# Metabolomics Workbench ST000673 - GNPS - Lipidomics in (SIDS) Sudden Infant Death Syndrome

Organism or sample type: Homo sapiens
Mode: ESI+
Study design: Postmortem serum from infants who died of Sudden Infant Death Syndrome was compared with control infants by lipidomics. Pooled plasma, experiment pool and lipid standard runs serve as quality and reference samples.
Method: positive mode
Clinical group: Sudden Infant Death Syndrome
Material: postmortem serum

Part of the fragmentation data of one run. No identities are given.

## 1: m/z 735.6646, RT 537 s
# peak_mz,rel. int. (%)
261.2213,6
439.3785,38
440.3824,61
517.4257,41
518.4288,100
546.4600,5
700.5959,10
718.6053,22

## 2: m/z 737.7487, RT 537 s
# peak_mz,rel. int. (%)
59.0633,3
88.1134,31
264.2679,3
439.3761,5
440.3808,13
441.3816,19
442.3882,12
518.4287,13
519.4317,31
520.4324,35
576.4926,2
579.5449,2
614.6241,3
632.6332,23
650.6415,7
702.5919,6
720.6105,10
737.7478,100

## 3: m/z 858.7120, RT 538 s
# peak_mz,rel. int. (%)
184.0714,4
337.2740,3
543.4439,3
547.4681,3
559.4325,4
561.4464,5
563.4561,3
575.5051,3
599.5047,27
613.4733,4
763.5156,4
775.5539,3
785.5848,2
793.5656,3
823.5960,2
823.6979,2
841.6954,12
858.7081,100

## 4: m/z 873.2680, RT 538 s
# peak_mz,rel. int. (%)
184.0743,18
758.5569,5
786.5983,100
815.6987,11
873.2660,51

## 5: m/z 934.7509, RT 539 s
# peak_mz,rel. int. (%)
589.4851,31
599.4966,23
603.5325,33
604.5442,12
605.5367,21
613.4836,26
615.4897,11
617.5136,87
623.5043,16
634.5106,30
635.5197,46
637.4876,19
661.4834,12
852.7025,11
876.6868,29
881.7499,17
899.7643,63
917.7381,100

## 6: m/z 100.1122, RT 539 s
# peak_mz,rel. int. (%)
55.0574,100
58.0704,5
83.0879,74
100.1149,99

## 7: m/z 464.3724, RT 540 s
# peak_mz,rel. int. (%)
74.0990,100
88.1154,5
171.1375,7
381.2151,5
413.8138,17
431.0771,8
434.3372,10
447.1265,27

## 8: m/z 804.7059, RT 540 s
# peak_mz,rel. int. (%)
88.1140,12
184.0738,4
185.0747,1
413.2651,2
414.2709,2
493.4275,2
519.4403,1
521.4515,1
545.4567,6
573.4943,1
575.5021,4
601.5139,1
615.4884,1
621.4840,5
703.5713,1
745.4852,3
787.6611,1
804.6979,100

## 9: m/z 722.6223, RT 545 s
# peak_mz,rel. int. (%)
59.0631,19
421.3369,6
423.3422,9
425.3683,15
439.3852,7
449.3642,8
465.3918,14
493.4293,7
505.4301,12
521.4567,10
522.5237,30
540.5421,13
607.5767,5
623.6442,5
646.6531,10
687.6141,5
704.6940,11
722.6318,100

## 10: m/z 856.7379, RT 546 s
# peak_mz,rel. int. (%)
88.1134,100
184.0741,53
185.0735,12
521.2736,10
543.4453,8
597.4881,38
601.5170,7
673.5258,9
761.5076,91
769.5981,13
773.5377,48
783.5754,22
791.5570,88
797.5129,7
821.5747,8
821.6038,20
839.6657,13
853.9752,14

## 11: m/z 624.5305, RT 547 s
# peak_mz,rel. int. (%)
149.0954,18
163.1480,3
165.0909,8
167.1088,6
205.1959,3
347.2584,60
355.3635,3
361.2791,4
387.2885,17
415.3208,4
525.4293,3
537.4212,3
589.5858,3
606.6441,12
607.5079,33
607.6208,4
624.5372,100

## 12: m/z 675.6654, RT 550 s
# peak_mz,rel. int. (%)
360.3527,29
640.6274,100
675.6652,11

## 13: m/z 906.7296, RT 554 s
# peak_mz,rel. int. (%)
88.1126,1
184.0731,10
221.0837,1
281.0513,1
341.0192,2
355.0707,3
356.0662,1
429.0879,4
430.0955,1
577.5179,1
579.5319,1
595.4733,1
605.4764,1
633.5060,1
871.7280,1
889.7477,2
906.7316,100

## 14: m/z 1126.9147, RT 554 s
# peak_mz,rel. int. (%)
439.3778,14
519.4396,15
575.5084,5
736.6435,100

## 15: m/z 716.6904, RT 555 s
# peak_mz,rel. int. (%)
59.0634,20
601.5232,1
716.6928,100

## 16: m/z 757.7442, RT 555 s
# peak_mz,rel. int. (%)
83.0864,1
100.1131,23
184.0737,4
337.2419,5
338.2416,4
696.5828,2
697.5880,13
740.6796,1
757.7423,100

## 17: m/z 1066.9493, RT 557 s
# peak_mz,rel. int. (%)
149.0266,7
279.1594,18
391.2819,100
391.3070,10
392.2900,29
599.4963,13
639.3275,8
640.6329,76
641.6010,8
641.6375,49
670.6064,9
676.6636,14
767.6157,24
768.6122,17
983.5244,7
1013.8159,10
1049.8673,28
1066.9525,43

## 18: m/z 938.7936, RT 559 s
# peak_mz,rel. int. (%)
339.2891,7
575.5026,14
577.5181,79
593.5101,9
601.5193,47
617.5114,100
621.4851,13
623.5005,12
625.5161,27
639.4960,42
641.5099,22
647.5012,11
665.5156,9
793.6365,13
851.6847,8
880.7125,33
903.7401,78
921.7490,88

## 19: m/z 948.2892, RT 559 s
# peak_mz,rel. int. (%)
59.0644,3
102.1303,1
184.0731,5
503.3727,1
749.5386,1
763.6779,1
767.6313,4
793.5948,2
794.6488,2
806.5737,2
808.5832,2
846.6790,2
866.7052,5
886.5359,4
888.5878,3
931.7720,6
931.8015,3
948.2858,100

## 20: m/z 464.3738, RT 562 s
# peak_mz,rel. int. (%)
74.0992,70
88.1130,5
171.1380,3
310.1723,4
377.2469,8
429.0967,9
447.1003,4
447.1227,6
447.3301,4
447.3631,4
464.3770,100

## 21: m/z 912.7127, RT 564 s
# peak_mz,rel. int. (%)
116.1425,12
339.2904,7
575.5038,15
577.5159,29
591.5011,23
597.4973,5
599.5024,14
601.5164,34
603.5242,8
613.4827,35
615.5005,38
617.5135,7
625.5237,19
639.4972,25
811.6046,21
825.6741,6
877.7247,48
895.7386,100

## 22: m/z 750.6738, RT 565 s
# peak_mz,rel. int. (%)
88.1133,12
439.3771,3
451.3802,3
453.3923,3
463.3712,1
467.4115,2
477.3898,2
493.4283,7
505.4229,1
507.4358,1
521.4533,5
533.4557,3
550.5576,2
561.4921,2
589.5212,1
732.7237,1
733.6407,1
750.6649,100

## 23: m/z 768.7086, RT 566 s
# peak_mz,rel. int. (%)
74.0982,16
149.1306,1
151.0746,4
177.1633,1
184.0721,2
191.1073,3
205.1194,2
205.1944,1
217.1933,1
219.1398,1
231.2069,1
329.3199,1
341.3235,1
397.3126,1
533.4319,1
627.5245,1
751.6389,11
768.6995,100

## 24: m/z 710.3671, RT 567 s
# peak_mz,rel. int. (%)
339.2941,20
411.3606,35
411.3747,28
439.3646,18
439.4075,13
493.4084,24
493.4331,51
493.5079,5
521.4581,100
521.4939,10
530.1547,10
650.1717,22
675.6105,36
675.6424,50
693.6277,34
693.6798,17
693.7058,17

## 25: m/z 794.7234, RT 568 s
# peak_mz,rel. int. (%)
74.0990,29
100.1130,2
184.0732,2
794.7191,100

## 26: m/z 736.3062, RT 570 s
# peak_mz,rel. int. (%)
439.3763,51
463.3785,9
491.4110,4
519.4406,100
701.5828,5
719.5617,5

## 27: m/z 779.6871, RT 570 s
# peak_mz,rel. int. (%)
59.0634,11
116.1444,1
221.0473,2
222.0476,1
462.3030,1
473.3301,1
474.3343,3
726.6158,1
744.6231,13
761.6467,1
762.6381,2
779.6847,100

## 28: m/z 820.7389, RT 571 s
# peak_mz,rel. int. (%)
74.0986,18
100.1133,1
184.0731,1
648.5026,1
803.7680,4
820.7362,100

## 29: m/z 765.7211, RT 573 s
# peak_mz,rel. int. (%)
263.2381,7
264.2415,4
465.3953,17
466.3987,25
467.4103,79
468.4133,100
491.4101,31
492.4142,53
519.4418,54
520.4446,90
522.4604,7
547.4731,44
548.4756,87
575.5044,19
576.5076,62
603.5350,4
604.5397,18
748.6534,8

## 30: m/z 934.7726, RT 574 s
# peak_mz,rel. int. (%)
88.1142,34
184.0745,5
589.4795,10
599.5084,6
605.5436,6
623.5000,100
633.5084,8
846.6842,5
847.6984,19
874.6243,6
899.7220,6
899.7928,9
917.6121,6
917.7297,36

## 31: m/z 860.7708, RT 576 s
# peak_mz,rel. int. (%)
88.1135,42
549.4883,4
575.5037,2
601.5172,13
843.7023,2
860.7648,100

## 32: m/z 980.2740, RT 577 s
# peak_mz,rel. int. (%)
221.0845,3
281.0496,9
291.2321,2
341.0185,3
355.0682,8
415.0366,3
429.0903,9
503.1009,8
655.4879,2
821.6639,4
822.6733,5
879.7321,1
963.7264,31
980.2756,100

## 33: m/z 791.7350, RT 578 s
# peak_mz,rel. int. (%)
261.2215,7
262.2247,4
491.4096,5
492.4124,9
493.4255,5
494.4286,8
495.4408,36
496.4441,59
517.4253,33
518.4285,58
546.4601,9
573.4872,22
574.4908,100
602.5217,9
604.5366,4
756.6574,10
774.6680,26

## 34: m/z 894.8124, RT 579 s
# peak_mz,rel. int. (%)
575.5018,21
577.5190,85
579.5339,43
595.4797,9
595.5207,11
596.4776,42
597.4794,71
598.4911,71
599.4937,92
600.5159,14
601.5067,20
603.5339,64
620.5299,12
621.5329,20
807.5775,18
859.7069,9
859.7777,16
877.7184,100

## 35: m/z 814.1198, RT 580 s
# peak_mz,rel. int. (%)
124.9988,4
166.0585,4
184.0730,100
185.0748,7
493.4236,10
495.4453,8
517.4300,13
519.4404,11
543.4270,5
597.4930,15
796.6780,8
797.6643,32
814.1282,13

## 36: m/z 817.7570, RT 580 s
# peak_mz,rel. int. (%)
257.2110,4
261.2210,10
262.2244,5
517.4240,45
518.4272,68
519.4390,54
520.4414,75
521.4546,53
522.4575,74
599.5015,52
600.5043,100
602.5183,4
782.6733,17
800.6819,73

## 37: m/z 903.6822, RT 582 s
# peak_mz,rel. int. (%)
102.1285,5
184.0733,10
745.6337,23
788.6199,6
816.6452,4
816.7081,19
821.6614,100
845.6592,24

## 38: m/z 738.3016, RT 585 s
# peak_mz,rel. int. (%)
339.2935,10
439.3783,71
465.4192,5
521.4572,100
577.5066,8
703.6547,5

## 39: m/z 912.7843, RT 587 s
# peak_mz,rel. int. (%)
88.1133,19
575.5023,2
577.5214,1
601.5193,22
603.5318,9
613.4880,2
615.4963,1
625.5166,2
895.7393,8
912.7925,100

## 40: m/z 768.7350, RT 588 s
# peak_mz,rel. int. (%)
467.4089,40
468.4132,100
469.4164,91
493.4255,15
494.4293,47
495.4323,53
496.4454,7
497.4491,7
521.4571,18
522.4607,60
523.4632,77
549.4872,15
550.4918,52
551.4955,86
577.5180,6
578.5230,31
579.5258,59
751.6758,6

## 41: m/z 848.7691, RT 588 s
# peak_mz,rel. int. (%)
74.0986,20
100.1128,1
184.0729,2
543.4399,1
544.4439,2
566.4255,2
648.5038,1
761.5848,6
831.7997,2
848.7664,100

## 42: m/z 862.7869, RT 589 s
# peak_mz,rel. int. (%)
88.1134,69
603.5344,10
862.7814,100

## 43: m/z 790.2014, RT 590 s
# peak_mz,rel. int. (%)
184.0733,88
185.0707,5
239.2353,9
261.2184,6
490.4973,17
491.4045,44
493.4096,8
493.4306,21
495.4458,100
517.3951,9
517.4205,30
517.4401,4
549.4937,24
573.4872,58
601.5222,5
605.5617,14
772.5496,37

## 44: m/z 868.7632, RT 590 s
# peak_mz,rel. int. (%)
203.1794,4
269.2262,6
285.2423,7
287.2373,9
337.2743,8
547.4713,100
569.4561,5
571.4713,35
573.4869,19
575.5027,26
595.4712,20
601.5186,9
623.5035,33
833.7019,5
851.7124,41

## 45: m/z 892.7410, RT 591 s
# peak_mz,rel. int. (%)
88.1131,1
285.2425,2
339.2885,1
547.4713,13
571.4727,7
575.5054,5
577.5176,10
593.4537,2
593.5159,5
601.5202,4
603.5389,2
619.5270,9
625.5151,2
647.5031,2
649.5169,4
857.7614,2
875.7312,8
892.7505,100

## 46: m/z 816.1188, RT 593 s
# peak_mz,rel. int. (%)
184.0725,100
185.0735,4
495.4254,13
517.4101,9
517.4260,8
519.4530,13
521.4606,5
577.5256,6
599.4985,6
599.5136,12
799.6566,4
799.6923,10

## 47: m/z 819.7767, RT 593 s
# peak_mz,rel. int. (%)
263.2375,6
519.4395,67
520.4429,88
521.4546,68
522.4577,90
523.4694,8
524.4765,15
545.4570,8
546.4601,17
573.4886,7
574.4910,18
576.5057,4
601.5176,59
602.5207,100
784.6885,8
802.6989,45
817.1042,4

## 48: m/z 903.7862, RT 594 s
# peak_mz,rel. int. (%)
102.1282,100
103.1314,15
184.0737,4
816.7013,13

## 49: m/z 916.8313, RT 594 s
# peak_mz,rel. int. (%)
88.1134,20
89.1165,4
116.1436,5
601.5117,1
603.5329,6
604.5374,2
605.5403,3
617.5131,11
881.7620,1
899.7683,6
916.8188,100

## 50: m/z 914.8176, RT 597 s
# peak_mz,rel. int. (%)
88.1135,30
601.5205,3
603.5350,65
615.4985,4
897.7538,12
914.8093,100

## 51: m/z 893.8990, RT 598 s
# peak_mz,rel. int. (%)
88.1136,11
116.1431,10
549.4934,16
577.5120,10
578.5208,30
594.5191,12
602.5183,14
606.5482,13
619.5174,10
619.5399,10
620.5359,20
806.5756,57
806.7826,9
828.6618,24
858.7121,32
876.7249,10
876.7749,37
893.9018,100

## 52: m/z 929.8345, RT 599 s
# peak_mz,rel. int. (%)
74.0991,2
88.1119,1
102.1283,22
103.1315,3
184.0784,1
599.5010,5
601.5230,2
621.4716,1
623.5060,5
625.5261,1
832.5269,3
864.5539,1
864.5975,1
894.6597,3
903.7362,1
920.7375,2
929.8333,100

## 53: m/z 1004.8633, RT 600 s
# peak_mz,rel. int. (%)
88.1120,1
100.1149,1
102.1290,19
599.5002,1
944.6708,2
969.8736,1
987.8600,1
1004.8584,100

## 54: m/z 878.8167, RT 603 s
# peak_mz,rel. int. (%)
74.0981,2
102.1286,51
878.8131,100

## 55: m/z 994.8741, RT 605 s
# peak_mz,rel. int. (%)
88.1135,35
116.1435,100
429.3719,88
430.3810,35
445.3672,54
517.4862,14
521.4528,6
549.4816,5
603.5314,6
649.5179,13
820.7410,6
825.6860,4
851.7015,8
879.7001,10
907.7518,16

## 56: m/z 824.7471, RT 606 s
# peak_mz,rel. int. (%)
521.4524,3
522.4584,6
523.4630,13
524.4680,17
525.4726,14
526.4799,9
527.4857,4
548.4756,2
549.4794,5
550.4820,7
551.4861,5
577.5104,5
578.5127,7
579.5170,5
605.5419,5
606.5422,8
607.5439,7
824.7517,100

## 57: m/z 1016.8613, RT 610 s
# peak_mz,rel. int. (%)
88.1148,7
133.9812,2
136.0880,1
601.5060,5
699.6209,2
717.5930,2
743.6172,2
877.7026,2
901.7370,2
904.7339,3
956.7131,16
957.7100,10
981.8708,3
981.9062,5
999.6689,2
999.7072,2
999.8746,6
1016.8664,100

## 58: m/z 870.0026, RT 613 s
# peak_mz,rel. int. (%)
88.1132,50
89.1204,8
184.0678,13
523.4799,8
524.4847,5
572.4958,6
572.5765,55
576.5115,11
596.5760,11
782.5662,100
852.8350,7

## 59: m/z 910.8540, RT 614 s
# peak_mz,rel. int. (%)
262.2528,5
269.2256,5
287.2373,7
339.2904,7
589.5193,100
603.5349,43
611.5021,25
612.6083,6
613.5167,15
623.5021,20
625.5178,7
892.8456,38
893.7588,35

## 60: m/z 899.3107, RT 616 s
# peak_mz,rel. int. (%)
287.2368,9
313.2728,7
339.2890,8
575.5037,8
576.5076,6
577.5191,100
578.5226,69
597.4873,8
599.5031,48
600.5062,39
601.5187,27
602.5215,22
603.5347,26
604.5362,18
625.5193,30
626.5220,27
881.7589,21
882.7606,44

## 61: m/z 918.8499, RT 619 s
# peak_mz,rel. int. (%)
88.1137,51
613.8928,10
614.8947,9
918.8439,100

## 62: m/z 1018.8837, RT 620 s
# peak_mz,rel. int. (%)
88.1133,8
116.1416,3
162.1045,5
575.5068,16
576.4998,3
576.5505,3
577.4982,4
603.5463,5
854.7148,6
854.7443,7
879.7429,4
958.7330,12
958.7662,6
959.6860,6
1001.6757,7
1001.7013,6
1001.7180,28
1018.8762,100

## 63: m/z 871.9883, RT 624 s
# peak_mz,rel. int. (%)
184.0736,14
550.4818,14
572.5742,100
573.4894,12
574.4853,22
574.5103,16
575.5189,14
576.5239,12
577.5120,15
597.4940,30
598.5084,20
598.5944,18
784.5773,70
784.6108,13
854.7271,14
854.7531,35
854.8081,38
854.8480,27

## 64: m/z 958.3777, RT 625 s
# peak_mz,rel. int. (%)
59.0639,4
74.0981,10
102.1286,62
955.7916,4
958.3746,100

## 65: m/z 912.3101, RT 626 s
# peak_mz,rel. int. (%)
264.2677,5
577.5151,5
591.5322,54
599.5020,8
601.5156,8
603.5284,10
605.5480,8
607.8552,18
608.8581,17
609.8656,18
610.8687,11
611.8776,9
613.5184,11
614.6241,9
625.5178,12
894.8572,32
895.7807,8
912.3122,100

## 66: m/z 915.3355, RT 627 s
# peak_mz,rel. int. (%)
601.5179,2
609.8672,3
610.8712,32
611.8793,35
612.8837,21
613.8892,7
615.5258,2
617.5505,2
915.3310,100

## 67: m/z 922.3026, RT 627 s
# peak_mz,rel. int. (%)
88.1123,4
269.2263,2
311.2393,1
313.2576,1
577.5138,20
601.5192,12
614.8799,2
615.9116,2
616.8942,2
617.8892,2
623.4883,6
623.5270,1
625.5194,5
633.8593,2
649.5201,2
887.7869,2
905.7546,7
922.2980,100

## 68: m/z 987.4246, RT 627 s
# peak_mz,rel. int. (%)
60.0839,1
88.1137,12
89.1176,2
102.1301,4
103.1294,2
116.1436,5
255.1167,1
829.7670,1
905.7049,4
905.7334,3
905.7641,11
929.7474,7
987.4197,100

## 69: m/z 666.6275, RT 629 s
# peak_mz,rel. int. (%)
368.3388,10
369.3500,40
370.3546,100
371.3588,74

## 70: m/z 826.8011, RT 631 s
# peak_mz,rel. int. (%)
524.4744,7
525.4779,6
551.5022,27
552.5068,84
553.5103,100
580.5369,4
581.5444,6

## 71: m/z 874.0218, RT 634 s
# peak_mz,rel. int. (%)
184.0742,17
261.2164,14
551.4992,18
552.4970,13
574.4868,41
575.5048,55
576.5094,78
578.5198,26
599.4989,45
600.5106,100
601.5167,24
758.5750,47
786.5639,21
786.6011,41
856.7314,19
856.7654,29
856.8236,14
856.8591,19

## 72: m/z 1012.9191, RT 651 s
# peak_mz,rel. int. (%)
74.1008,1
100.1138,6
116.1388,1
369.3573,3
370.3556,2
647.5023,3
867.8099,3
952.7630,8
995.7535,3
995.8181,1
995.8559,3
995.8756,2
1012.9266,100

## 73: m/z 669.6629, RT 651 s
# peak_mz,rel. int. (%)
369.3521,73
370.3559,100

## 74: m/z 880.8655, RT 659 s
# peak_mz,rel. int. (%)
495.4403,17
523.4716,13
551.5027,28
579.5339,92
593.5501,5
607.5651,100
635.5973,10
663.6277,17
